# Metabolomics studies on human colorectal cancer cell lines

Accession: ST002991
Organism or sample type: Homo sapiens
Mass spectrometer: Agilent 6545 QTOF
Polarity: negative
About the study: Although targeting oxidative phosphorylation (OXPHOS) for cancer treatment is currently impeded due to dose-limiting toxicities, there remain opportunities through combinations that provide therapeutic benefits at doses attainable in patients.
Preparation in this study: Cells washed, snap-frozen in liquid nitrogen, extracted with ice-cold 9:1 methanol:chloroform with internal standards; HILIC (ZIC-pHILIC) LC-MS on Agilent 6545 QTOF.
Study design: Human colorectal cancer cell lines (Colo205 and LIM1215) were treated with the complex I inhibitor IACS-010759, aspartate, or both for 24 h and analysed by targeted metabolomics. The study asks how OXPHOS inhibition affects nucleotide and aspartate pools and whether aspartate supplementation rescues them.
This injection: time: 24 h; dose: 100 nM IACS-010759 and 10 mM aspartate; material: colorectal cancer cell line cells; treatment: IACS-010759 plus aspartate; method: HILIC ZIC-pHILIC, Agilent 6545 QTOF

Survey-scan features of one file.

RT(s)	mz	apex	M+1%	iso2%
201	714.501	1.6e4	-	-
201	832.587	1.4e4	-	-
201	562.502	1.2e4	-	-
201	780.563	1.1e4	53	-
201	770.566	1.1e4	57	-
202	648.628	4.4e4	44	-
202	844.590	3.6e4	52	-
202	778.561	2.3e4	-	-
202	765.521	2.1e4	-	-
202	717.522	1.1e4	40	-
203	818.557	6.5e4	57	-
203	700.526	2.9e4	52	-
203	866.553	2.8e4	-	-
203	720.495	1.9e4	54	-
203	820.570	1.9e5	48	17
203	744.553	4.7e4	47	-
203	728.554	1.6e4	-	-
203	840.548	1.5e4	-	-
204	792.542	7.9e4	-	-
204	716.518	2.7e4	-	-
204	874.617	2.6e4	-	-
204	743.542	2.4e4	-	-
204	716.551	1.9e4	41	-
204	876.622	1.2e4	-	-
205	794.554	4.1e4	-	-
205	281.267	1.7e4	24	-
205	833.549	1.9e4	-	-
205	698.552	1.4e4	-	-
206	714.544	2.8e4	-	-
206	806.579	2.6e4	-	-
206	253.216	1.1e4	-	-
207	826.674	1.4e4	57	-
207	873.646	1.2e4	-	-
207	283.263	4.3e4	21	-
207	281.247	3.6e4	-	-
207	724.520	1.5e4	-	-
207	726.540	1.5e4	-	-
208	255.232	3.8e4	-	-
208	311.169	2.5e4	-	-
208	255.251	2.0e4	19	-
209	795.557	1.7e4	37	14
209	714.501	1.5e4	-	-
209	623.152	1.3e4	-	-
209	715.547	1.2e4	-	-
211	283.282	2.1e4	-	-
211	327.232	1.2e4	-	-
211	323.149	1.7e4	-	-
212	764.555	7.1e4	-	-
215	765.564	3.3e4	-	-
215	309.190	2.9e4	23	-
217	309.169	5.8e4	-	-
217	293.196	5.0e4	19	-
217	221.154	1.2e4	23	-
217	293.175	1.0e5	18	-
217	271.118	1.4e4	19	-
218	244.137	1.7e4	20	-
218	874.652	1.2e4	-	-
219	763.559	1.3e5	-	-
219	310.173	1.2e4	-	-
219	766.564	3.8e4	-	-
235	61.999	1.1e4	-	-
239	61.989	2.1e4	-	-
240	230.986	1.1e4	-	-
246	242.193	2.4e4	18	-
247	242.175	5.2e4	16	-
259	228.160	1.7e4	18	-
259	235.189	1.2e4	-	-
259	297.171	1.6e5	17	4
259	341.181	2.3e4	-	-
259	235.170	2.1e4	-	-
260	981.995	7.9e5	-	-
260	297.191	8.0e4	18	-
260	341.159	4.8e4	-	-
260	239.140	1.2e4	-	-
267	214.144	1.7e4	-	-
268	303.144	1.8e4	14	-
268	129.055	1.5e4	-	-
269	241.144	5.9e4	15	-
269	241.162	2.9e4	-	-
269	289.130	1.3e4	18	-
270	237.124	7.7e4	12	-
270	202.108	4.9e4	14	-
270	237.143	3.8e4	12	-
270	236.094	3.1e4	15	-
270	202.126	2.6e4	17	-
270	236.111	1.6e4	-	-
287	116.907	1.3e5	-	-
287	120.914	2.1e4	-	-
288	118.904	1.3e5	-	-
288	118.918	6.4e4	-	-
289	116.921	6.3e4	-	-
290	120.901	4.2e4	-	-
307	119.050	7.4e4	-	-
320	119.036	1.4e5	-	-
322	196.028	1.2e4	-	-
344	417.095	1.1e4	26	-
349	252.015	1.1e4	-	-
359	435.084	1.3e4	-	-
377	417.095	1.2e4	-	-
386	417.096	1.2e4	-	-
395	417.095	1.2e4	-	-
403	283.264	1.3e4	21	-
406	996.011	4.2e4	25	-
417	249.994	1.6e5	-	-
423	352.076	1.3e4	-	-
424	311.168	1.4e4	24	-
426	471.942	1.2e4	-	-
426	248.974	1.1e7	-	-
426	325.184	1.3e4	26	-
428	1169.975	7.4e4	22	4
428	249.976	2.9e5	-	-
428	560.874	5.3e4	-	-
429	337.905	1.0e5	4	44
429	337.925	4.6e4	5	44
429	560.898	2.7e4	-	-
430	562.874	2.4e4	7	-
431	353.048	1.9e5	20	6
431	237.124	1.4e5	13	-
431	353.071	9.7e4	19	-
431	237.143	7.2e4	13	-
431	297.170	3.9e4	18	-
431	227.129	1.6e4	-	-
431	127.040	1.5e4	-	-
431	341.160	1.3e4	26	-
431	202.108	1.2e4	-	-
432	190.054	8.7e4	12	-
432	190.071	4.0e4	-	-
432	134.047	3.7e4	9	-
432	186.113	3.3e4	13	47
432	188.093	3.3e4	20	-
432	178.050	2.3e4	-	-
432	99.009	2.0e4	-	-
432	121.041	1.9e4	-	-
432	134.061	1.9e4	-	-
432	186.130	1.8e4	11	-
432	220.064	1.7e4	-	-
432	371.060	1.7e4	23	-
432	297.191	1.7e4	-	-
432	303.144	1.6e4	-	-
432	173.046	1.6e4	-	-
432	289.129	1.5e4	20	-
433	176.038	1.0e5	7	-
433	176.054	5.1e4	-	-
433	128.036	1.6e4	-	-
443	417.095	1.1e4	-	-
457	191.100	1.1e4	12	-
462	191.082	2.1e4	-	-
462	133.991	1.2e4	-	-
463	417.095	1.2e4	-	-
478	417.095	1.2e4	-	-
504	417.095	1.2e4	27	-
518	435.084	1.9e4	-	-
519	187.061	1.7e4	-	-
520	417.096	1.3e4	-	-
525	322.098	1.1e4	-	-
539	417.096	1.4e4	-	-
559	88.040	2.0e4	-	-
560	437.237	5.7e4	-	-
560	146.082	2.6e4	-	-
560	146.096	1.2e4	-	-
560	321.081	1.1e4	-	-
561	61.989	6.3e4	-	-
561	86.000	1.8e4	-	-
562	281.099	5.5e4	-	-
562	322.078	4.5e4	18	-
562	61.998	3.3e4	-	-
562	445.201	2.1e4	24	-
562	400.055	1.3e4	27	-
562	218.103	8.2e5	8	1
562	218.120	3.1e5	10	2
562	437.213	1.1e5	20	4
562	281.119	2.8e4	12	-
562	103.999	1.1e4	-	-
562	445.224	1.1e4	-	-
563	128.021	2.2e4	-	-
579	302.085	2.5e4	-	-
579	304.063	1.9e4	-	-
580	406.038	1.1e4	28	42
581	302.065	5.4e4	-	-
581	1003.956	1.1e4	-	-
581	84.963	5.4e4	-	-
582	82.955	3.1e5	-	-
582	82.966	1.6e5	-	-
583	84.952	1.1e5	-	-
604	417.096	1.1e4	-	-
604	166.018	1.4e4	-	-
608	190.072	2.4e4	-	-
608	190.088	1.2e4	-	-
610	181.050	3.8e4	-	-
612	181.066	1.9e4	-	-
616	417.096	1.3e4	-	-
627	417.095	1.2e4	-	-
634	352.076	1.7e4	-	-
646	160.061	4.1e4	10	-
646	160.077	2.1e4	10	-
656	186.062	4.6e4	-	-
656	221.012	1.2e4	15	-
656	288.986	1.2e4	-	-
656	187.042	3.8e5	7	2
656	187.057	2.0e5	-	-
656	186.046	9.9e4	-	-
656	165.090	1.4e4	-	-
657	89.025	2.2e5	-	-
658	89.036	1.1e5	-	-
659	270.975	1.5e4	19	-
659	192.998	1.1e4	-	-
660	115.034	1.6e4	-	-
660	164.072	2.7e5	10	-
660	115.021	3.0e4	-	-
660	351.132	1.7e4	-	-
660	188.061	1.3e4	-	-
662	164.087	1.3e5	-	-
662	147.046	1.2e4	-	-
666	146.046	4.0e4	-	-
667	146.061	2.0e4	-	-
670	417.096	1.1e4	-	-
687	982.997	1.5e5	-	-
690	983.999	2.9e4	-	-
690	234.004	1.7e4	-	-
700	217.100	4.4e4	-	-
703	217.083	9.3e4	9	-
709	279.059	1.9e4	-	-
709	131.091	1.6e4	14	-
710	136.107	3.5e4	-	-
710	136.121	1.8e4	-	-
710	130.100	1.2e5	8	-
711	130.087	2.4e5	-	-
712	128.035	1.1e6	5	-
712	111.020	2.6e4	-	-
712	128.049	4.1e5	6	-
712	111.032	1.2e4	-	-
716	155.024	1.4e4	-	-
717	155.010	2.6e4	11	-
719	60.994	1.2e4	-	-
725	302.020	1.2e4	-	-
725	302.000	2.5e4	18	11
727	126.905	1.4e4	-	-
728	417.096	1.1e4	27	-
734	187.072	2.5e4	-	-
738	187.089	1.4e4	-	-
738	417.095	1.1e4	-	-
746	192.033	1.6e4	-	-
748	130.087	2.3e5	-	-
748	130.100	1.2e5	7	-
748	116.048	1.8e4	-	-
748	249.992	8.2e4	-	-
748	116.035	4.0e4	-	-
750	74.035	1.5e4	-	-
750	146.061	2.5e5	6	-
750	74.025	3.1e4	-	-
750	98.025	2.1e4	-	-
751	131.091	1.6e4	-	-
752	146.046	6.6e5	5	-
752	84.046	1.6e4	-	-
752	128.021	1.2e4	-	-
752	320.011	1.3e4	-	-
755	98.037	1.2e4	-	-
765	417.095	1.1e4	-	-
772	148.044	8.6e4	-	-
772	148.059	4.1e4	-	-
776	322.009	1.1e4	-	-
777	127.091	1.2e4	11	-
777	157.065	1.1e4	-	-
778	172.069	1.3e4	15	-
779	127.076	2.4e4	-	-
779	157.050	2.5e4	-	-
781	171.066	1.5e5	-	-
781	171.081	7.3e4	-	-
781	203.082	6.3e4	-	-
781	203.100	3.3e4	-	-
792	192.033	1.9e4	-	-
792	157.025	1.2e4	-	-
794	151.026	3.0e4	-	-
794	151.041	1.6e4	-	-
809	179.035	1.4e4	23	-
826	560.898	1.3e4	8	-
838	560.899	1.3e4	-	-
842	117.075	1.1e4	13	-
843	122.086	2.5e4	-	-
843	122.099	1.1e4	-	-
844	116.085	8.0e4	7	-
844	116.072	1.6e5	-	-
858	205.083	1.7e4	-	-
860	560.898	1.3e4	9	-
863	114.056	2.7e5	6	-
863	114.070	1.4e5	6	-
863	251.101	1.1e4	-	-
876	135.030	3.0e5	5	-
876	135.044	1.5e5	-	-
876	287.071	2.2e4	-	-
879	129.034	1.4e4	8	-
879	111.032	1.2e4	-	-
880	287.051	4.2e4	-	-
880	111.020	2.4e4	-	-
880	85.030	1.4e4	-	-
882	239.003	2.1e4	-	-
882	129.019	2.6e4	-	-
888	383.121	2.2e4	21	-
889	167.037	2.4e4	-	-
891	180.067	2.5e5	11	1
891	180.083	1.3e5	11	-
892	354.030	3.3e4	22	-
892	383.144	1.2e4	23	-
892	167.021	4.8e4	-	-
892	354.052	1.7e4	24	-
895	245.043	1.4e5	-	-
895	245.062	6.9e4	7	-
896	71.014	1.2e4	-	-
897	115.004	4.2e4	-	-
897	115.016	2.0e4	-	-
913	313.930	1.1e4	-	-
914	154.962	1.9e4	-	-
916	173.958	1.2e4	-	-
917	61.989	3.1e4	-	-
917	61.999	1.5e4	-	-
918	154.947	3.6e4	-	-
918	136.937	1.2e4	-	-
919	172.958	9.4e4	-	-
919	560.898	1.4e4	-	-
919	172.973	4.6e4	-	-
919	352.076	2.3e4	26	-
921	165.040	2.5e4	-	-
921	165.056	1.2e4	-	-
932	170.833	1.7e4	-	-
932	288.908	1.6e4	-	-
932	179.056	1.3e4	-	-
932	168.836	1.3e4	-	-
932	210.948	2.1e4	12	-
933	210.931	4.0e4	-	-
933	286.931	1.8e4	-	-
933	209.934	1.2e4	-	-
934	215.032	1.0e5	-	-
934	208.934	1.0e5	-	-
934	208.951	4.9e4	-	-
934	215.049	4.7e4	-	-
934	286.911	3.5e4	-	-
934	172.831	1.5e4	-	-
934	217.029	3.5e4	8	-
936	308.097	2.1e4	-	-
937	766.105	2.5e4	-	-
938	308.118	1.1e4	15	-
940	382.549	1.6e4	26	-
941	955.969	1.0e5	19	33
941	435.083	2.0e4	26	-
942	252.014	1.3e4	-	-
944	80.917	2.3e4	-	-
944	78.919	1.9e4	-	-
944	80.928	1.1e4	-	-
947	346.055	1.4e5	14	3
948	346.076	7.5e4	-	-
949	348.868	2.2e4	-	-
949	417.095	1.1e4	-	-
949	346.892	1.3e4	-	-
953	369.041	1.4e4	18	17
955	346.870	2.6e4	4	-
955	291.065	1.9e4	11	-
956	225.065	3.6e4	-	-
956	195.050	1.3e4	-	-
957	223.086	4.9e4	-	-
957	217.066	1.3e4	-	-
958	223.068	9.7e4	-	-
958	217.047	2.7e4	-	-
958	225.083	1.8e4	-	-
960	187.108	1.4e4	-	-
961	540.053	4.1e4	19	-
962	662.101	4.8e4	-	-
963	187.091	2.7e4	-	-
964	663.102	1.2e4	-	-
965	286.931	1.5e4	-	-
967	232.943	2.1e4	-	-
970	232.924	4.4e4	-	-
973	154.947	5.1e4	-	-
974	171.006	2.6e4	-	-
974	173.958	1.4e4	-	-
974	171.021	1.3e4	-	-
974	154.962	2.5e4	-	-
974	318.095	1.5e4	15	-
974	339.902	1.4e4	-	-
975	172.957	1.2e5	-	-
975	172.973	5.8e4	-	-
976	136.937	1.4e4	-	-
976	337.904	2.9e4	-	-
976	337.925	1.4e4	-	-
977	215.032	2.9e4	9	37
977	215.050	1.4e4	-	-
978	292.015	3.4e4	17	10
978	61.999	2.1e4	-	-
978	292.036	1.8e4	-	-
979	179.056	1.2e4	-	-
980	89.024	1.1e4	-	-
980	118.051	3.1e5	-	-
980	118.064	1.6e5	-	-
981	298.114	9.2e4	13	3
981	218.066	8.9e4	-	-
981	218.083	4.1e4	12	-
981	61.989	3.8e4	-	-
981	74.035	1.2e4	-	-
982	165.019	6.8e4	-	-
982	298.134	4.6e4	13	-
982	165.035	3.5e4	-	-
